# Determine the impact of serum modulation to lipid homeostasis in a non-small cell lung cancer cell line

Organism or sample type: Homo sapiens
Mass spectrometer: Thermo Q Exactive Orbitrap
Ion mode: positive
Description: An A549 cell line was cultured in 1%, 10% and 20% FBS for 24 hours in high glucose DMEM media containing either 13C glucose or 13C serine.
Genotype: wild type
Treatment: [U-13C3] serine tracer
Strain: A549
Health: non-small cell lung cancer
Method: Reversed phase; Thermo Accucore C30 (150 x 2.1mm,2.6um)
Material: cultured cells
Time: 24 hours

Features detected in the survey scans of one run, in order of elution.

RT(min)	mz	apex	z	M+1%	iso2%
19.19	607.391	1.2e5	-	-	-
19.19	679.546	1.0e5	-	-	-
19.19	369.428	1.0e5	-	-	-
19.20	784.560	5.2e5	1	50	-
19.20	638.572	3.3e5	1	45	-
19.20	631.470	2.9e5	1	39	-
19.20	665.511	2.5e5	1	43	-
19.20	563.541	2.3e5	-	-	-
19.20	223.096	1.2e5	-	-	-
19.20	310.143	1.1e5	-	-	-
19.20	209.080	1.1e5	-	-	-
19.20	516.291	8.2e4	-	-	-
19.21	1132.293	2.6e5	-	-	-
19.21	818.223	2.4e5	1	76	58
19.21	1131.293	2.1e5	-	-	-
19.21	686.571	1.4e5	-	-	-
19.21	836.576	1.4e5	-	-	-
19.21	1134.292	1.1e5	-	-	-
19.21	889.650	1.1e5	-	-	-
19.21	285.100	1.2e5	-	-	-
19.21	750.733	1.2e5	-	-	-
19.21	227.022	1.0e5	-	-	-
19.21	235.118	1.0e5	-	-	-
19.21	512.379	9.5e4	-	-	-
19.22	798.591	4.8e5	1	46	-
19.22	470.259	1.4e5	-	-	-
19.22	826.547	1.2e5	-	-	-
19.22	982.277	9.2e4	-	-	-
19.23	616.529	2.3e5	1	38	-
19.23	1130.292	2.1e5	-	-	-
19.23	359.258	1.4e5	-	-	-
19.23	690.543	1.3e5	-	-	-
19.23	509.475	1.2e5	-	-	-
19.23	456.441	1.1e5	-	-	-
19.23	804.488	1.0e5	-	-	-
19.24	818.603	4.8e5	-	-	-
19.24	756.551	1.2e5	-	-	-
19.24	378.211	8.6e4	-	-	-
19.24	673.493	8.2e4	-	-	-
19.25	892.669	2.5e5	-	-	-
19.25	600.520	2.0e5	-	-	-
19.25	644.668	1.2e5	-	-	-
19.25	538.145	1.2e5	-	-	-
19.25	886.628	1.1e5	-	-	-
19.25	563.590	1.1e5	-	-	-
19.25	808.620	1.1e5	-	-	-
19.26	848.652	3.4e5	-	-	-
19.26	792.549	3.3e5	1	51	-
19.26	767.632	1.8e5	-	-	-
19.26	795.565	1.4e5	-	-	-
19.26	808.637	1.2e5	-	-	-
19.26	912.644	9.6e4	-	-	-
19.26	453.238	8.7e4	-	-	-
19.27	613.555	2.7e5	-	-	-
19.27	598.603	2.5e5	-	-	-
19.27	580.593	1.5e5	-	-	-
19.28	776.557	5.9e5	1	50	-
19.28	629.550	3.1e5	-	-	-
19.28	852.647	3.1e5	1	62	-
19.28	798.538	1.5e5	-	-	-
19.28	620.585	1.2e5	-	-	-
19.29	816.688	4.0e5	1	53	-
19.29	566.551	3.3e5	1	48	-
19.29	793.702	1.3e5	-	-	-
19.29	797.716	1.2e5	-	-	-
19.30	551.550	3.0e5	1	39	-
19.30	807.634	2.7e5	-	-	-
19.30	846.636	2.3e5	-	-	-
19.30	801.557	2.1e5	-	-	-
19.30	778.601	1.7e5	-	-	-
19.30	849.656	1.5e5	-	-	-
19.30	318.191	9.6e4	-	-	-
19.31	735.609	5.3e5	-	-	-
19.31	798.089	2.2e5	-	-	-
19.31	781.592	1.8e5	-	-	-
19.31	548.540	1.7e5	-	-	-
19.31	1355.102	1.3e5	-	-	-
19.31	844.618	1.0e5	-	-	-
19.32	916.677	4.2e5	-	-	-
19.32	766.612	3.1e5	-	-	-
19.32	852.588	2.7e5	1	52	-
19.32	793.629	1.9e5	-	-	-
19.32	824.107	1.5e5	-	-	-
19.32	804.488	1.1e5	-	-	-
19.32	1377.087	1.1e5	-	-	-
19.32	685.435	1.1e5	-	-	-
19.32	760.463	9.5e4	-	-	-
19.33	787.104	3.3e5	-	-	-
19.33	895.574	2.3e5	-	-	-
19.33	781.619	2.0e5	-	-	-
19.33	728.602	1.7e5	-	-	-
19.33	609.592	1.6e5	-	-	-
19.33	630.332	1.6e5	-	-	-
19.33	538.162	1.2e5	-	-	-
19.33	528.373	1.1e5	-	-	-
19.34	636.556	4.6e5	1	44	-
19.34	878.585	4.3e5	1	64	-
19.34	868.556	3.3e5	1	87	42
19.34	736.611	1.8e5	-	-	-
19.34	847.640	1.8e5	-	-	-
19.34	367.269	1.6e5	-	-	-
19.34	842.540	1.6e5	-	-	-
19.34	852.567	1.6e5	-	-	-
19.34	579.534	1.5e5	-	-	-
19.34	541.290	1.2e5	-	-	-
19.34	692.559	1.1e5	-	-	-
19.34	1356.110	1.0e5	-	-	-
19.34	904.600	9.8e4	-	-	-
19.35	799.606	6.7e5	2	118	-
19.35	811.098	4.7e5	1	34	-
19.35	813.115	2.9e5	-	-	-
19.35	917.680	2.2e5	-	-	-
19.35	801.110	2.1e5	-	-	-
19.35	1204.903	1.8e5	-	-	-
19.35	641.511	1.3e5	-	-	-
19.35	742.536	1.2e5	-	-	-
19.35	694.328	1.2e5	-	-	-
19.35	275.257	1.1e5	-	-	-
19.36	823.605	2.6e5	-	-	-
19.36	794.564	2.5e5	-	-	-
19.36	1026.714	2.2e5	-	-	-
19.36	779.104	1.9e5	-	-	-
19.36	896.578	1.2e5	-	-	-
19.36	924.268	1.1e5	-	-	-
19.36	1094.868	9.7e4	-	-	-
19.37	800.554	4.1e5	-	-	-
19.37	1193.911	1.8e5	-	-	-
19.37	537.488	9.0e4	-	-	-
19.38	200.950	2.3e5	-	-	-
19.38	730.532	1.7e5	-	-	-
19.38	835.657	1.7e5	-	-	-
19.38	588.316	1.4e5	-	-	-
19.38	219.195	1.4e5	-	-	-
19.38	497.258	1.1e5	-	-	-
19.38	200.308	1.1e5	-	-	-
19.38	1071.327	1.1e5	-	-	-
19.39	784.622	5.4e5	1	44	-
19.39	424.362	1.1e5	-	-	-
19.39	615.450	1.1e5	-	-	-
19.39	703.574	1.0e5	-	-	-
19.40	730.574	1.9e5	-	-	-
19.40	631.565	1.9e5	-	-	-
19.40	425.310	9.7e4	-	-	-
19.40	359.028	8.8e4	-	-	-
19.40	596.290	8.5e4	-	-	-
19.41	833.649	5.9e5	1	54	-
19.41	850.249	2.3e5	1	51	-
19.41	784.527	1.5e5	-	-	-
19.41	763.415	9.6e4	-	-	-
19.41	686.571	5.1e5	1	52	-
19.41	712.587	1.6e5	-	-	-
19.41	691.526	1.4e5	-	-	-
19.41	786.533	1.1e5	-	-	-
19.41	689.197	9.7e4	-	-	-
19.41	403.232	9.0e4	-	-	-
19.41	778.231	8.8e4	-	-	-
19.42	839.233	1.7e5	-	-	-
19.42	577.126	1.2e5	-	-	-
19.42	369.428	9.0e4	-	-	-
19.42	332.331	8.1e4	-	-	-
19.43	790.532	4.1e5	1	61	76
19.43	824.607	2.4e5	-	-	-
19.43	893.776	1.4e5	-	-	-
19.43	684.577	1.3e5	-	-	-
19.43	572.306	1.1e5	-	-	-
19.43	780.212	1.0e5	-	-	-
19.43	729.607	1.0e5	-	-	-
19.44	360.362	8.3e4	-	-	-
19.45	822.600	3.4e5	-	-	-
19.45	815.213	1.4e5	-	-	-
19.45	816.213	1.3e5	1	72	-
19.45	541.291	9.7e4	-	-	-
19.45	465.216	9.6e4	-	-	-
19.46	860.270	1.8e5	1	76	69
19.46	613.556	1.1e5	-	-	-
19.46	240.232	1.0e5	-	-	-
19.46	860.613	1.0e5	-	-	-
19.46	268.263	1.0e5	-	-	-
19.46	415.036	9.8e4	-	-	-
19.46	1036.262	9.6e4	-	-	-
19.46	324.238	9.3e4	-	-	-
19.46	756.552	8.9e4	-	-	-
19.46	538.287	8.7e4	-	-	-
19.47	776.557	4.9e5	1	58	-
19.47	557.409	1.2e5	-	-	-
19.47	694.328	8.8e4	-	-	-
19.48	977.314	3.5e5	-	-	-
19.48	738.541	2.7e5	1	49	-
19.49	798.539	1.4e5	-	-	-
19.49	662.534	1.3e5	-	-	-
19.49	250.038	9.6e4	-	-	-
19.49	268.978	9.2e4	-	-	-
19.49	301.180	8.9e4	-	-	-
19.49	334.186	8.8e4	-	-	-
19.49	615.450	8.6e4	-	-	-
19.50	1188.372	2.7e5	1	111	106
19.50	960.286	1.8e5	-	-	-
19.50	292.133	9.7e4	-	-	-
19.50	607.391	9.5e4	-	-	-
19.50	491.374	8.7e4	-	-	-
19.51	796.585	5.4e5	1	68	80
19.51	572.524	3.6e5	1	43	-
19.51	688.551	1.4e5	-	-	-
19.51	825.612	1.0e5	-	-	-
19.51	896.578	8.4e4	-	-	-
19.52	577.479	2.0e5	-	-	-
19.52	837.683	1.9e5	1	64	-
19.52	808.639	1.2e5	-	-	-
19.52	763.416	8.9e4	-	-	-
19.53	642.546	4.1e5	1	50	-
19.53	385.273	2.3e5	-	-	-
19.53	647.501	1.8e5	1	45	-
19.53	537.488	1.4e5	-	-	-
19.53	778.623	1.4e5	-	-	-
19.53	1192.371	1.2e5	-	-	-
19.53	537.395	1.0e5	-	-	-
19.53	538.538	1.0e5	-	-	-
19.53	299.258	1.0e5	-	-	-
19.54	563.504	1.4e5	-	-	-
19.55	849.656	1.5e5	-	-	-
19.56	1205.313	1.8e5	1	96	68
19.56	607.521	1.5e5	-	-	-
19.56	586.545	1.4e5	-	-	-
19.56	738.735	1.2e5	-	-	-
19.56	778.230	8.8e4	-	-	-
19.57	316.289	6.4e5	1	19	-
19.57	631.603	5.6e5	1	39	-
19.57	624.556	3.9e5	1	43	-
19.57	629.512	1.6e5	-	-	-
19.57	787.641	1.1e5	-	-	-
19.58	624.502	4.6e5	1	41	-
19.58	602.566	2.5e5	-	-	-
19.58	1204.311	1.4e5	-	-	-
19.58	1194.065	1.1e5	-	-	-
19.59	413.121	9.1e4	-	-	-
19.59	586.337	8.8e4	-	-	-
19.59	1055.297	8.5e4	-	-	-
19.60	420.222	1.1e5	-	-	-
19.60	908.649	9.0e4	-	-	-
19.61	772.275	4.0e5	1	67	45
19.61	786.637	2.2e5	-	-	-
19.61	719.544	1.1e5	-	-	-
19.61	362.217	9.2e4	-	-	-
19.61	894.242	8.5e4	-	-	-
19.62	714.588	2.0e5	1	51	-
19.63	271.115	8.9e4	-	-	-
19.64	802.573	1.4e5	1	50	-
19.64	892.244	1.2e5	1	84	-
19.64	685.436	1.2e5	-	-	-
19.65	783.607	9.7e4	-	-	-
19.66	329.157	9.2e4	-	-	-
19.67	762.629	2.0e5	-	-	-
19.67	767.939	1.4e5	2	81	-
19.67	282.279	1.0e5	-	-	-
19.68	776.558	3.4e5	-	-	-
19.68	782.603	2.6e5	-	-	-
19.68	310.310	1.4e5	-	-	-
19.68	813.622	9.7e4	-	-	-
19.69	734.739	1.0e5	-	-	-
19.69	663.576	9.3e4	-	-	-
19.69	670.578	9.0e4	-	-	-
19.70	610.625	5.5e5	1	42	-
19.70	761.654	3.4e5	1	53	71
19.70	505.423	1.3e5	-	-	-
19.70	500.468	9.2e4	-	-	-
19.71	829.680	4.9e5	-	-	-
19.71	665.490	1.8e5	1	47	-
19.71	588.317	9.3e4	-	-	-
19.71	582.593	8.6e4	-	-	-
19.72	672.593	2.3e5	1	55	-
19.72	821.651	1.8e5	-	-	-
19.72	1265.844	9.7e4	1	87	-
19.72	483.441	9.3e4	-	-	-
19.72	688.589	8.3e4	-	-	-
19.72	1284.877	8.4e4	-	-	-
19.72	667.528	8.1e4	-	-	-
19.74	804.590	1.2e5	-	-	-
19.76	686.572	3.8e5	1	48	-
19.76	694.707	2.5e5	1	52	-
19.76	552.516	1.7e5	-	-	-
19.77	549.536	3.5e5	-	-	-
19.77	846.637	2.0e5	1	62	-
19.77	691.528	1.6e5	1	48	-
19.77	639.476	1.2e5	-	-	-
19.79	868.670	1.4e5	-	-	-
19.80	798.601	2.7e5	1	60	-
19.80	393.297	1.0e5	-	-	-
19.81	506.530	5.7e5	1	34	-
19.81	480.514	4.4e5	1	33	-
19.81	601.520	1.3e5	-	-	-
19.81	359.028	1.1e5	-	-	-
19.81	499.367	9.6e4	-	-	-
19.81	358.368	9.1e4	-	-	-
19.81	520.435	8.4e4	-	-	-
19.82	1262.390	1.9e5	1	96	110
19.82	934.291	1.7e5	-	-	-
19.82	889.235	1.1e5	-	-	-
19.82	726.541	1.1e5	-	-	-
19.82	383.400	9.7e4	-	-	-
19.82	922.770	9.7e4	-	-	-
19.82	825.618	9.7e4	-	-	-
19.82	645.273	8.4e4	-	-	-
19.82	403.232	8.2e4	-	-	-
19.83	773.653	4.7e5	1	40	15
19.83	360.324	2.1e5	-	-	-
19.83	935.292	1.7e5	1	88	-
19.83	550.539	1.4e5	-	-	-
19.83	800.615	1.2e5	-	-	-
19.83	807.610	1.1e5	-	-	-
19.83	958.268	1.0e5	-	-	-
19.83	957.269	1.0e5	-	-	-
19.83	394.197	9.1e4	-	-	-
19.83	401.075	8.9e4	-	-	-
19.83	947.286	8.9e4	-	-	-
19.83	948.289	8.8e4	-	-	-
19.83	477.464	8.6e4	-	-	-
19.83	891.232	8.6e4	-	-	-
19.83	425.311	8.3e4	-	-	-
19.83	894.685	8.2e4	-	-	-
19.84	774.539	6.1e5	1	45	16
19.84	589.555	4.5e5	1	44	-
19.84	825.685	1.8e5	-	-	-
19.84	343.105	1.0e5	-	-	-
19.84	538.163	9.1e4	-	-	-
19.84	832.496	8.1e4	-	-	-
19.85	826.677	4.1e5	1	54	49
19.85	664.697	3.8e5	1	52	-
19.85	775.631	2.3e5	-	-	-
19.85	493.460	1.0e5	-	-	-
19.85	768.531	9.1e4	-	-	-
19.86	806.605	1.9e5	-	-	-
19.86	647.670	1.5e5	-	-	-
19.86	1278.331	1.3e5	-	-	-
19.87	676.532	4.2e5	1	52	-
19.87	893.682	2.4e5	-	-	-
19.87	1279.332	1.9e5	1	94	-
19.87	475.462	1.2e5	-	-	-
19.87	310.144	1.0e5	-	-	-
19.88	549.486	2.1e5	-	-	-
19.88	742.619	1.9e5	1	50	-
19.88	848.629	8.5e4	-	-	-
19.89	688.585	1.4e5	-	-	-
19.89	758.607	1.3e5	-	-	-
19.89	659.553	1.0e5	-	-	-
19.90	683.634	5.4e5	1	43	-
19.90	368.320	4.7e5	-	-	-
19.90	527.504	4.6e5	1	33	-
19.90	620.565	4.6e5	1	39	-
19.90	332.320	4.0e5	-	-	-
19.90	654.597	3.4e5	-	-	-
19.90	698.593	2.6e5	-	-	-
19.90	1229.064	2.6e5	1	80	39
19.90	1255.080	2.4e5	1	89	46
19.90	1250.124	1.8e5	1	81	-
19.90	544.530	1.4e5	-	-	-
19.90	1122.772	1.2e5	-	-	-
19.90	1224.107	1.1e5	-	-	-
19.90	855.667	9.9e4	-	-	-
19.90	497.259	9.0e4	-	-	-
19.91	569.513	4.1e5	1	34	-
19.91	1155.046	4.0e5	1	79	41
19.91	509.493	2.0e5	-	-	-
19.91	725.590	1.4e5	-	-	-
19.91	649.454	1.3e5	-	-	-
19.91	1281.331	1.3e5	1	72	-
19.91	596.560	1.0e5	-	-	-
19.91	832.621	8.4e4	-	-	-
19.91	324.238	8.1e4	-	-	-
19.91	550.489	8.1e4	-	-	-
19.92	1160.002	6.8e5	1	74	32
19.92	780.590	6.6e5	1	54	-
19.92	615.576	4.8e5	1	23	-
19.92	1144.007	1.3e5	-	-	-
19.92	676.473	1.1e5	-	-	-
19.92	802.573	8.9e4	-	-	-
19.93	595.530	5.9e5	1	37	-
19.93	802.666	4.1e5	-	-	-
19.93	706.575	2.9e5	1	42	35
19.93	1233.093	2.3e5	1	91	54
19.93	720.634	1.4e5	-	-	-
19.93	1201.989	1.3e5	1	111	-
19.93	535.509	1.3e5	-	-	-
19.93	751.606	1.2e5	-	-	-
19.93	1228.007	1.2e5	1	94	-
19.93	367.320	9.9e4	-	-	-
19.93	337.273	9.0e4	-	-	-
19.94	666.603	5.9e5	1	48	-
19.94	285.242	3.1e5	-	-	-
19.94	782.650	2.2e5	1	56	-
19.94	675.470	1.5e5	-	-	-
19.94	685.499	1.0e5	-	-	-
19.94	594.546	1.0e5	-	-	-
19.94	659.483	8.4e4	-	-	-
19.94	625.517	8.1e4	-	-	-
19.95	1238.048	3.8e5	1	82	48
19.95	659.501	3.1e5	1	49	-
19.95	629.551	3.0e5	1	39	-
19.95	571.548	1.2e5	-	-	-
19.95	1129.314	8.7e4	-	-	-
19.96	646.577	5.3e5	1	48	-
